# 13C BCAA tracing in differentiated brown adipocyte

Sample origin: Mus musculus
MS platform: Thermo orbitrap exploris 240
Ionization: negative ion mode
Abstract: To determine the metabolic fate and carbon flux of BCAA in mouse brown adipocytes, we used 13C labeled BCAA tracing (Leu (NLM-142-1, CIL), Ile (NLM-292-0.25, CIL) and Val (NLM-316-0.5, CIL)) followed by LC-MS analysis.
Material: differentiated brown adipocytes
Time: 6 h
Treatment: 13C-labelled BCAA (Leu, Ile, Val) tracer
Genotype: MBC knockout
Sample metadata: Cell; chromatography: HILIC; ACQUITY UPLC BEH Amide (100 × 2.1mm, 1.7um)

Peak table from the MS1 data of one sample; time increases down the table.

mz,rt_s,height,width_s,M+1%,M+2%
126.031,129,9.3e4,22,-,-
95.976,129,7.9e4,23,-,-
249.052,129,7.5e4,12,-,-
534.821,129,7.3e4,12,-,-
194.940,129,7.1e4,13,-,-
205.029,129,6.5e4,16,-,-
376.315,129,6.3e4,11,-,-
151.057,130,3.7e5,13,-,-
227.202,130,3.4e5,17,-,-
319.011,130,2.5e5,15,-,-
365.117,130,2.3e5,18,25,-
373.296,130,2.2e5,14,-,-
98.025,130,1.4e5,25,-,-
352.938,130,1.3e5,15,-,-
231.087,130,1.3e5,8,-,-
330.956,130,1.1e5,13,-,-
147.030,130,9.9e4,13,-,-
474.965,130,9.7e4,9,-,-
301.000,130,9.6e4,15,-,-
151.069,130,8.7e4,22,-,-
176.984,130,6.6e4,11,-,-
163.040,131,3.0e5,16,-,-
171.139,131,2.3e5,21,-,-
199.171,131,2.2e5,19,-,-
151.040,131,1.7e5,9,-,-
308.135,131,1.5e5,19,-,-
338.964,131,1.4e5,8,-,-
103.040,131,1.2e5,17,-,-
173.118,131,1.1e5,20,-,-
316.982,131,8.9e4,9,-,-
305.023,131,8.5e4,32,-,-
200.002,131,8.1e4,8,-,-
213.077,131,7.4e4,20,-,-
408.879,131,7.3e4,15,-,-
202.074,132,5.8e5,23,-,-
157.123,132,3.5e5,23,-,-
223.020,132,2.4e5,29,-,-
214.049,132,2.1e5,5,-,-
327.130,132,1.8e5,15,-,-
238.093,132,1.7e5,14,-,-
